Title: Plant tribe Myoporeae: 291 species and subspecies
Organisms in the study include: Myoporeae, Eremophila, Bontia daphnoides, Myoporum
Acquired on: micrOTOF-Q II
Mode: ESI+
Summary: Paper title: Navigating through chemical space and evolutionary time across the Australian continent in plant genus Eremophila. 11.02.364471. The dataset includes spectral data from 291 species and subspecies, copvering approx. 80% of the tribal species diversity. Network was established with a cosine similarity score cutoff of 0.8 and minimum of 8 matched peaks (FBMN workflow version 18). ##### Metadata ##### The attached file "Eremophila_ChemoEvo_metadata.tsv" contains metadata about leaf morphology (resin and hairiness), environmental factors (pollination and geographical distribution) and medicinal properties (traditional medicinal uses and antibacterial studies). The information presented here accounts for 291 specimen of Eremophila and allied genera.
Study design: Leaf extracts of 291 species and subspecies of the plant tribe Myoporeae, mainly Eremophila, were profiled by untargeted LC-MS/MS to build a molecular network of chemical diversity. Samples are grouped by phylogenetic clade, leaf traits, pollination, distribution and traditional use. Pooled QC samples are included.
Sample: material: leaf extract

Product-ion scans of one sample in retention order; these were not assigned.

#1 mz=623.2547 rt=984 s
(623.246 100)
(607.258 5)
(249.141 4)
(151.077 4)
(83.048 4)
(563.220 3)
(608.243 2)
(181.121 2)
(246.909 2)
(472.552 2)
(386.892 2)
(453.814 1)
(177.055 1)
(393.156 1)
(593.223 1)
(193.116 1)
(248.125 1)
(322.121 1)

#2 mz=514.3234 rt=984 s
(151.075 100)
(249.148 27)
(83.048 22)
(231.138 15)
(152.077 9)
(250.151 4)
(133.064 3)
(137.132 2)

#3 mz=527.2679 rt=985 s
(151.075 100)
(83.049 45)
(152.078 11)
(84.052 4)
(181.121 3)
(229.121 3)
(183.065 2)

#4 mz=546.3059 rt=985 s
(83.048 100)
(151.076 39)
(167.071 21)
(247.132 19)
(265.141 10)
(152.078 9)
(84.052 8)
(139.074 7)
(181.122 5)
(229.124 4)
(248.133 4)
(165.092 4)
(147.080 4)
(149.057 3)
(168.072 3)
(183.066 3)
(153.080 3)
(81.033 3)

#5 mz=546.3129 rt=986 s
(83.049 100)
(151.075 39)
(167.070 26)
(247.132 16)
(152.078 7)
(84.053 6)
(265.145 6)
(139.074 6)
(229.122 5)
(248.135 4)
(165.089 4)
(181.120 3)
(81.033 3)
(183.065 3)
(147.083 2)
(149.058 2)
(266.147 2)

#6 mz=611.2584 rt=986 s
(609.275 100)
(83.049 51)
(151.075 23)
(277.215 14)
(175.142 12)
(125.060 12)
(300.113 12)
(193.157 11)
(527.352 10)
(470.918 10)
(181.121 8)
(280.128 8)
(319.235 8)
(118.083 8)
(101.065 8)
(123.046 8)
(149.123 8)
(453.159 8)

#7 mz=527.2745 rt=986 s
(151.075 100)
(83.049 65)
(152.079 12)
(181.125 4)
(84.053 4)
(133.067 4)
(229.123 3)
(247.129 3)
(183.066 3)
(231.136 3)
(135.116 3)
(109.063 2)
(263.126 2)

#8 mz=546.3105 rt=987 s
(83.049 100)
(151.075 37)
(167.071 24)
(247.132 19)
(265.141 9)
(139.075 8)
(152.079 7)
(229.121 5)
(84.051 5)
(248.132 4)
(181.124 4)
(147.082 4)
(165.088 3)
(168.076 2)
(183.068 2)
(81.033 2)

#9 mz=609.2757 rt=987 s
(83.049 100)
(181.120 28)
(380.159 21)
(151.078 20)
(277.225 19)
(201.155 18)
(287.009 18)
(595.097 17)
(365.235 16)
(485.989 16)
(357.303 15)
(119.085 14)
(105.069 13)
(183.056 13)
(329.293 13)
(201.067 13)
(570.900 13)
(101.067 12)

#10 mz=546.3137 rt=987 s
(83.049 100)
(151.075 27)
(167.069 25)
(247.131 19)
(139.075 11)
(265.144 8)
(152.078 7)
(84.053 5)
(147.080 4)
(248.131 4)
(183.062 3)
(181.123 3)
(168.077 3)
(229.119 3)
(165.088 2)
(107.052 2)

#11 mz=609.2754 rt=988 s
(83.050 100)
(233.090 23)
(607.377 23)
(151.075 21)
(601.618 19)
(93.070 17)
(135.116 17)
(180.975 15)
(440.789 15)
(354.433 15)
(453.172 14)
(181.120 13)
(183.064 13)
(362.154 13)
(275.199 12)
(542.210 12)

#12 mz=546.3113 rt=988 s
(83.049 100)
(151.075 28)
(167.070 24)
(247.132 19)
(265.142 9)
(139.077 8)
(152.077 5)
(147.079 5)
(168.074 4)
(165.091 4)
(84.052 4)
(229.125 4)
(248.135 3)
(149.060 3)
(183.063 3)
(181.121 3)

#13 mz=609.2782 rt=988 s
(609.269 100)
(83.049 4)
(123.115 2)
(541.971 2)
(299.139 1)
(534.481 1)
(181.119 1)
(382.231 1)
(550.291 1)
(295.193 1)
(181.185 1)
(579.298 1)
(151.071 1)
(513.283 1)
(579.234 1)
(435.816 1)
(591.257 1)
(551.698 1)

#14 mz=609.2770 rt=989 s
(609.270 100)
(83.050 5)
(181.121 1)
(607.350 1)
(549.272 1)
(484.272 1)
(531.271 1)
(580.302 1)
(135.177 1)
(151.074 1)
(219.165 1)
(599.021 1)
(415.110 1)
(246.105 1)
(400.031 1)
(424.505 1)
(277.216 1)
(388.240 1)

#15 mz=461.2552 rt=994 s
(125.059 100)
(181.123 81)
(83.049 47)
(135.118 25)
(151.076 8)
(285.071 8)
(182.127 7)
(81.070 7)
(126.066 7)
(163.109 6)
(136.123 5)
(107.048 5)
(97.065 4)
(183.065 4)
(185.053 4)
(165.056 4)
(123.043 4)
(96.099 3)

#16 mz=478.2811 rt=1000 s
(181.122 100)
(125.058 53)
(83.049 51)
(182.126 16)
(135.117 15)
(183.069 5)
(136.119 4)
(95.083 4)
(126.063 4)
(107.086 3)
(165.054 3)
(300.221 3)
(121.097 3)
(159.115 3)
(163.112 3)
(84.052 3)
(126.139 3)
(179.066 3)

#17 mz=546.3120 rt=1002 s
(151.075 100)
(83.049 96)
(183.064 40)
(247.133 22)
(249.150 13)
(152.079 10)
(281.138 9)
(229.121 8)
(231.139 7)
(193.085 7)
(263.129 7)
(213.129 7)
(84.053 6)
(265.140 6)
(167.069 6)
(184.069 5)
(248.138 5)
(173.094 5)

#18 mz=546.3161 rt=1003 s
(83.049 100)
(151.075 85)
(183.065 36)
(247.132 26)
(152.076 11)
(281.139 11)
(249.147 8)
(229.122 8)
(231.136 7)
(265.143 7)
(213.128 7)
(84.052 7)
(167.071 6)
(263.125 6)
(248.136 6)
(147.079 5)
(184.070 5)
(193.087 5)

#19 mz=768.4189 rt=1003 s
(568.291 100)
(99.043 67)
(768.416 23)
(569.296 22)
(551.264 17)
(347.168 17)
(255.137 17)
(303.136 8)
(181.120 7)
(83.049 6)
(381.115 6)
(499.280 5)
(151.075 5)
(348.167 5)
(100.050 5)
(349.167 5)
(274.849 4)
(552.268 4)

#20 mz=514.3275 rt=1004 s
(151.075 100)
(83.049 41)
(249.148 24)
(152.079 13)
(231.137 7)
(250.150 5)
(183.064 5)
(135.117 4)
(84.051 4)
(341.301 4)
(133.063 3)
(247.125 3)
(181.120 3)
(301.140 2)
(379.189 2)
(105.070 2)
(136.117 2)
(383.181 2)

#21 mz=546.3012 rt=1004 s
(83.049 100)
(151.075 62)
(247.133 33)
(183.064 23)
(281.139 9)
(152.079 8)
(249.147 7)
(231.138 6)
(263.123 6)
(229.121 6)
(265.143 6)
(167.071 6)
(84.052 5)
(213.127 5)
(147.081 5)
(248.138 5)
(181.121 4)
(191.069 3)

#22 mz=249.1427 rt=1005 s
(83.049 100)
(95.013 35)
(151.075 29)
(147.080 11)
(109.064 6)
(133.064 6)
(84.052 5)
(105.069 4)
(119.086 4)
(121.101 3)
(123.079 3)
(81.069 3)
(81.034 3)
(152.079 2)

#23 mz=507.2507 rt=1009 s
(151.075 100)
(83.049 43)
(152.079 11)
(109.064 3)
(133.067 2)
(84.052 2)

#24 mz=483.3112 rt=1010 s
(151.075 100)
(313.274 80)
(83.048 51)
(235.132 16)
(314.277 12)
(299.198 11)
(155.009 9)
(133.062 6)
(109.061 5)
(227.187 5)
(239.238 5)
(135.115 5)
(183.068 5)
(231.168 5)
(109.097 5)
(165.090 4)
(167.068 4)
(85.066 4)

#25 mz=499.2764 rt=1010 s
(83.049 100)
(184.072 44)
(151.076 38)
(104.107 33)
(497.343 17)
(185.074 10)
(135.116 10)
(105.109 10)
(84.053 8)
(86.099 3)
(186.075 3)
(183.076 3)
(283.128 3)
(187.074 3)
(147.077 3)
(149.095 3)
(81.071 3)
(133.068 3)

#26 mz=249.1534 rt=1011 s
(83.049 100)
(95.013 41)
(151.075 30)
(147.080 10)
(109.065 7)
(84.053 5)
(133.064 4)
(105.068 4)
(81.070 4)
(81.033 3)
(121.102 3)
(123.082 3)
(96.015 3)
(129.071 3)
(119.087 3)
(93.071 2)
(79.055 2)
(91.053 2)

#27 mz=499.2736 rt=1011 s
(83.049 100)
(151.076 38)
(184.074 37)
(104.106 30)
(497.346 15)
(185.078 14)
(187.074 7)
(84.053 7)
(105.110 7)
(147.078 6)
(135.116 6)
(383.181 5)
(301.137 5)
(283.132 5)
(133.064 5)
(152.079 4)
(183.076 4)
(186.074 4)

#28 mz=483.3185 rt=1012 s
(151.075 100)
(313.274 43)
(83.049 25)
(299.198 13)
(235.130 12)
(152.078 8)
(133.064 7)
(317.208 7)
(314.267 6)
(84.051 4)
(155.010 4)
(203.187 4)
(187.142 4)
(219.172 4)
(239.241 3)
(149.094 3)
(201.155 3)
(247.132 3)

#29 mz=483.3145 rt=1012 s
(151.075 100)
(313.272 48)
(83.049 35)
(235.131 18)
(299.201 15)
(152.080 13)
(317.208 7)
(314.273 6)
(217.113 5)
(183.068 5)
(133.068 5)
(147.080 5)
(145.102 4)
(369.239 4)
(155.010 4)
(231.166 4)
(236.135 4)
(227.177 4)

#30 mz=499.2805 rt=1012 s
(83.048 100)
(151.076 46)
(184.073 39)
(104.105 24)
(497.344 18)
(185.074 15)
(135.116 10)
(283.130 8)
(152.078 8)
(84.053 6)
(105.109 6)
(145.105 5)
(147.115 5)
(97.066 5)
(309.221 5)
(133.063 4)
(181.124 4)
(301.133 4)
